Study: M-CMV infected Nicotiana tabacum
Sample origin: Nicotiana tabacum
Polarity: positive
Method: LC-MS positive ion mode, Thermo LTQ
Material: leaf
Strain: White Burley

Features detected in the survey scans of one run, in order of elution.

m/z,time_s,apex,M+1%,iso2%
834.7,353,3.3e4,-,-
785.8,353,2.8e4,-,-
937.5,353,2.7e4,-,-
951.8,353,2.5e4,-,-
872.7,353,2.1e4,-,-
781.8,353,2.0e4,-,-
855.8,353,1.7e4,-,-
714.4,353,1.6e4,-,-
843.7,353,1.5e4,-,-
887.8,353,4.8e4,-,-
786.8,353,3.1e4,-,-
643.8,353,2.4e4,-,-
864.8,353,1.3e4,-,-
641.8,353,3.9e4,50,-
939.9,353,2.4e4,-,-
300.5,353,1.9e4,-,-
964.4,353,1.7e4,-,-
707.6,353,1.5e4,-,-
636.4,354,4.8e4,52,-
913.7,354,3.1e4,-,-
878.1,354,3.0e4,-,-
431.3,354,2.6e4,-,-
296.0,354,2.4e4,-,-
740.4,354,2.4e4,-,-
896.9,354,2.4e4,-,-
644.6,354,1.9e4,-,-
947.6,354,1.2e4,-,-
601.3,355,1.4e4,-,-
430.7,355,1.3e4,-,-
891.3,356,5.8e4,-,-
682.1,356,3.0e4,-,-
653.6,356,2.7e4,43,-
898.6,356,1.9e4,-,-
962.8,356,1.8e4,-,-
679.1,356,1.3e4,-,-
811.8,356,6.8e4,-,-
812.8,356,5.7e4,-,-
894.0,356,2.6e4,-,-
920.8,356,1.7e4,-,-
711.8,356,1.4e4,-,-
879.5,357,3.9e4,-,-
999.0,357,1.5e4,-,-
865.8,357,1.5e4,-,-
158.3,357,1.3e4,-,-
312.4,357,1.3e4,-,-
685.7,357,5.1e4,69,-
902.7,357,2.6e4,-,-
919.7,357,1.3e4,-,-
957.9,357,1.2e4,-,-
933.9,358,4.8e4,-,-
679.5,358,4.7e4,-,-
668.4,358,3.1e4,-,-
784.8,358,2.9e4,62,-
806.8,358,2.7e4,-,-
878.7,358,2.6e4,-,-
662.6,358,2.5e4,-,-
856.8,358,2.4e4,-,-
930.3,358,2.2e4,-,-
921.8,358,2.1e4,63,-
825.8,358,1.6e4,-,-
744.6,358,1.5e4,58,-
306.4,358,3.8e4,30,-
881.9,358,3.6e4,-,-
938.5,358,2.5e4,-,-
381.4,358,2.3e4,-,-
970.4,358,2.2e4,-,-
780.1,358,2.1e4,-,-
197.1,358,1.4e4,-,-
624.1,358,1.3e4,-,-
672.9,358,1.2e4,-,-
904.4,359,5.3e4,-,-
796.2,359,3.6e4,-,-
789.8,359,3.5e4,-,-
766.5,359,3.0e4,-,-
967.8,359,2.9e4,68,-
972.4,359,1.9e4,-,-
842.8,359,1.8e4,-,-
956.0,359,1.7e4,60,-
946.0,359,1.4e4,-,-
579.7,359,1.3e4,41,-
866.1,359,1.2e4,-,-
998.0,359,1.2e4,-,-
764.8,359,1.2e4,-,-
911.7,359,2.2e4,-,-
885.0,359,2.0e4,-,-
160.3,359,1.6e4,-,-
844.0,359,1.6e4,-,-
927.8,359,1.4e4,84,-
982.8,359,1.4e4,-,-
211.2,359,1.2e4,-,-
896.0,360,2.8e4,-,-
407.4,360,2.7e4,-,-
938.1,360,2.6e4,-,-
310.5,360,2.4e4,-,-
998.5,360,2.2e4,-,-
690.7,360,2.0e4,-,-
816.9,360,1.7e4,-,-
536.0,360,1.2e4,-,-
942.9,360,3.1e4,-,-
929.2,361,1.6e4,-,-
975.6,361,1.6e4,-,-
917.8,361,1.5e4,-,-
688.2,361,1.5e4,-,-
952.2,361,1.4e4,-,-
387.5,361,3.3e4,-,-
735.7,361,2.4e4,-,-
371.5,361,1.8e4,-,-
548.5,361,1.2e4,-,-
741.7,362,5.9e4,-,-
769.8,362,5.4e4,-,-
449.3,362,3.8e4,19,-
591.6,362,2.8e4,45,-
736.8,362,2.3e4,-,-
733.1,362,2.1e4,-,-
271.3,362,2.1e4,-,-
883.8,362,1.6e4,79,-
657.6,362,1.3e4,-,-
222.2,362,1.2e4,-,-
742.3,362,3.4e4,-,-
659.4,362,3.1e4,-,-
846.6,362,2.1e4,-,-
754.2,362,1.8e4,-,-
358.6,362,1.8e4,-,-
443.5,362,1.7e4,-,-
807.5,362,1.3e4,-,-
95.4,362,3.9e4,-,-
658.3,362,3.7e4,-,-
877.8,362,1.9e4,-,-
613.6,362,1.6e4,-,-
852.8,363,4.6e4,-,-
295.6,363,3.0e4,-,-
860.6,363,2.5e4,-,-
871.8,363,1.6e4,-,-
920.1,363,1.6e4,-,-
682.6,363,1.3e4,-,-
693.4,363,1.2e4,67,-
822.7,363,2.9e4,-,-
912.6,363,2.2e4,-,-
918.5,363,2.1e4,-,-
929.8,363,1.7e4,-,-
780.9,363,1.6e4,-,-
296.3,363,1.6e4,-,-
818.7,363,1.6e4,-,-
948.4,363,1.5e4,-,-
969.9,363,1.4e4,92,-
232.1,363,1.3e4,-,-
614.6,363,1.2e4,-,-
904.2,364,6.7e4,-,-
848.7,364,5.4e4,82,-
795.8,364,5.1e4,-,-
668.4,364,4.0e4,44,-
898.8,364,2.8e4,68,-
217.0,364,2.0e4,-,-
768.5,364,1.9e4,-,-
950.7,364,1.7e4,-,-
749.1,364,1.7e4,42,-
647.9,364,1.6e4,-,-
958.7,364,1.5e4,-,-
124.0,364,1.4e4,-,-
989.3,364,1.4e4,-,-
184.4,364,1.2e4,-,-
991.5,364,1.2e4,-,-
876.7,364,3.9e4,-,-
900.8,364,3.7e4,-,-
906.9,364,3.3e4,-,-
864.6,364,3.3e4,-,-
902.9,364,3.1e4,-,-
663.3,364,3.0e4,-,-
824.7,364,2.8e4,-,-
206.1,364,2.7e4,-,-
874.0,364,2.6e4,-,-
640.5,364,2.5e4,58,-
209.2,364,2.4e4,-,-
224.1,364,2.2e4,-,-
336.4,364,1.9e4,-,-
662.4,364,1.8e4,-,-
794.7,364,1.8e4,-,-
718.0,364,1.7e4,-,-
193.0,364,1.6e4,-,-
714.5,364,1.6e4,72,-
197.0,364,1.5e4,-,-
207.2,364,1.4e4,-,-
963.2,364,1.4e4,-,-
213.2,364,1.3e4,-,-
879.7,365,5.2e4,-,-
638.4,365,4.7e4,55,-
915.4,365,4.4e4,76,-
742.7,365,2.9e4,49,-
820.7,365,2.5e4,-,-
930.7,365,2.2e4,-,-
953.9,365,2.1e4,-,-
925.8,365,2.0e4,-,-
983.1,365,1.9e4,60,-
923.9,365,1.9e4,-,-
634.5,365,1.9e4,-,-
462.3,365,1.8e4,-,-
856.0,365,1.7e4,-,-
935.9,365,1.7e4,-,-
239.8,365,1.6e4,-,-
830.9,365,1.6e4,-,-
957.4,365,1.4e4,-,-
346.3,365,1.3e4,-,-
870.7,365,1.3e4,-,-
698.5,365,1.3e4,-,-
956.0,365,1.2e4,-,-
938.6,365,3.4e4,-,-
369.5,365,3.0e4,-,-
863.9,365,2.8e4,-,-
997.9,365,2.5e4,-,-
951.8,365,2.2e4,85,-
882.9,365,2.2e4,-,-
671.9,365,2.0e4,-,-
814.9,365,1.9e4,-,-
847.6,365,1.9e4,-,-
192.2,365,1.9e4,-,-
636.6,365,1.8e4,-,-
817.7,365,1.7e4,-,-
833.9,365,1.6e4,-,-
612.4,365,1.6e4,-,-
993.6,365,1.5e4,-,-
195.1,365,1.5e4,-,-
617.7,365,1.3e4,-,-
683.5,365,1.3e4,-,-
959.7,365,1.2e4,-,-
881.2,365,6.6e4,-,-
911.9,365,2.6e4,-,-
835.8,365,2.5e4,-,-
985.5,365,2.1e4,-,-
606.5,365,2.0e4,-,-
687.5,365,1.8e4,-,-
962.5,365,1.8e4,-,-
964.7,365,1.4e4,-,-
692.4,365,1.3e4,-,-
716.3,366,1.9e4,-,-
696.1,366,1.8e4,-,-
772.9,366,1.4e4,-,-
621.8,366,1.7e4,-,-
927.1,366,1.2e4,-,-
828.9,367,6.2e4,36,-
440.3,367,3.3e4,-,-
799.9,367,3.3e4,-,-
557.3,367,2.6e4,-,-
620.8,367,2.6e4,-,-
616.2,367,1.8e4,-,-
603.6,367,1.3e4,-,-
454.1,367,6.1e4,43,-
879.4,367,4.2e4,-,-
695.1,367,3.9e4,-,-
884.8,367,1.9e4,-,-
426.3,367,1.9e4,-,-
494.5,367,1.5e4,-,-
485.2,367,1.5e4,-,-
689.4,368,6.9e4,35,-
433.1,368,2.3e4,-,-
556.6,368,1.9e4,-,-
690.1,368,2.5e4,-,-
907.1,369,5.7e4,90,-
959.9,369,3.8e4,-,-
160.4,369,3.4e4,-,-
628.4,369,3.1e4,49,-
912.6,369,3.1e4,-,-
615.7,369,2.6e4,-,-
794.6,369,2.1e4,-,-
949.1,369,1.9e4,-,-
536.1,369,1.7e4,-,-
736.4,369,1.6e4,-,-
647.2,369,1.4e4,-,-
757.6,369,1.4e4,-,-
367.5,369,1.3e4,-,-
686.3,369,1.3e4,-,-
586.4,369,4.9e4,34,-
980.2,369,4.5e4,-,-
982.2,369,3.8e4,81,-
822.0,369,3.2e4,-,-
911.1,369,2.8e4,-,-
224.0,369,2.4e4,-,-
896.9,369,1.7e4,-,-
614.8,369,1.6e4,-,-
374.3,369,1.4e4,-,-
683.6,369,1.4e4,-,-
685.4,369,1.2e4,-,-
854.1,370,5.4e4,55,-
962.5,370,5.0e4,51,-
105.4,370,4.4e4,-,-
965.2,370,3.2e4,-,-
301.3,370,2.6e4,-,-
196.1,370,2.1e4,-,-
793.6,370,2.0e4,-,-
950.7,370,1.9e4,-,-
949.6,370,1.7e4,-,-
937.2,370,1.7e4,-,-
392.2,370,1.7e4,-,-
838.8,370,1.6e4,-,-
771.8,370,1.5e4,-,-
942.7,370,1.4e4,-,-
444.4,370,1.4e4,-,-
666.4,370,6.6e4,-,-
765.8,370,3.9e4,-,-
917.7,370,2.9e4,-,-
824.7,370,2.7e4,-,-
936.4,370,1.8e4,-,-
831.8,370,1.7e4,-,-
984.1,370,1.7e4,-,-
756.5,370,1.7e4,-,-
311.4,370,1.3e4,-,-
862.9,371,3.6e4,-,-
984.3,371,2.0e4,-,-
844.6,371,2.0e4,-,-
208.2,371,1.8e4,-,-
943.7,371,1.7e4,94,-
950.0,371,1.6e4,-,-
779.5,371,1.4e4,-,-
906.4,371,5.8e4,-,-
848.7,371,5.0e4,62,-
981.2,371,4.4e4,-,-
898.7,371,2.9e4,80,-
997.7,371,2.2e4,-,-
861.9,371,2.2e4,-,-
663.4,371,2.0e4,-,-
895.9,371,1.9e4,-,-
895.0,371,1.8e4,82,-
220.1,371,1.7e4,-,-
783.7,371,1.5e4,-,-
842.2,371,1.4e4,-,-
847.7,371,1.4e4,-,-
773.6,371,1.4e4,-,-
972.1,371,1.4e4,-,-
582.2,371,1.3e4,-,-
688.4,371,1.3e4,-,-
625.7,371,1.3e4,-,-
622.6,371,1.3e4,-,-
616.7,371,1.3e4,-,-
787.4,371,1.3e4,-,-
791.6,372,6.2e4,50,-
822.7,372,5.6e4,-,-
901.9,372,5.3e4,-,-
900.7,372,4.4e4,-,-
874.8,372,4.2e4,-,-
912.1,372,3.8e4,-,-
938.5,372,3.6e4,75,-
882.6,372,3.4e4,-,-
998.7,372,2.9e4,-,-
305.2,372,2.6e4,-,-
837.8,372,2.4e4,-,-
192.1,372,2.3e4,-,-
872.8,372,2.1e4,-,-
922.7,372,2.0e4,-,-
859.8,372,1.8e4,-,-
413.4,372,1.7e4,-,-
964.5,372,1.6e4,-,-
749.1,372,1.6e4,71,-
956.1,372,1.5e4,-,-
781.8,372,1.5e4,-,-
207.0,372,1.4e4,-,-
290.2,372,1.3e4,-,-
679.7,372,1.3e4,-,-
799.7,372,3.2e4,-,-
776.6,372,3.1e4,-,-
877.7,372,2.9e4,-,-
836.7,372,2.7e4,-,-
820.7,372,2.4e4,-,-
835.8,372,2.3e4,-,-
780.5,372,1.7e4,-,-
946.0,372,1.6e4,-,-
300.3,372,1.2e4,-,-
766.2,373,5.3e4,-,-
917.5,373,3.9e4,-,-
882.1,373,3.8e4,-,-
852.5,373,3.6e4,-,-
930.7,373,3.2e4,-,-
910.1,373,3.2e4,75,-
863.5,373,2.3e4,-,-
856.1,373,2.3e4,-,-
860.7,373,2.1e4,-,-
865.4,373,2.1e4,86,-
601.2,373,1.9e4,-,-
388.3,373,1.8e4,-,-
772.6,373,1.7e4,-,-
715.7,373,1.7e4,-,-
316.3,373,1.6e4,-,-
680.5,373,1.6e4,-,-
858.0,373,1.6e4,-,-
346.3,373,1.4e4,-,-
705.8,373,1.4e4,-,-
599.1,373,1.3e4,-,-
758.5,373,1.3e4,-,-
409.2,373,5.1e4,-,-
875.7,373,4.5e4,-,-
846.6,373,2.5e4,-,-
208.1,373,1.7e4,-,-
641.6,373,1.7e4,-,-
411.4,373,1.6e4,-,-
925.8,374,4.1e4,-,-
851.7,374,3.0e4,-,-
664.4,374,2.3e4,-,-
684.4,374,2.0e4,-,-
834.2,374,1.9e4,-,-
845.6,374,1.7e4,-,-
879.3,374,3.5e4,-,-
823.8,374,3.3e4,-,-
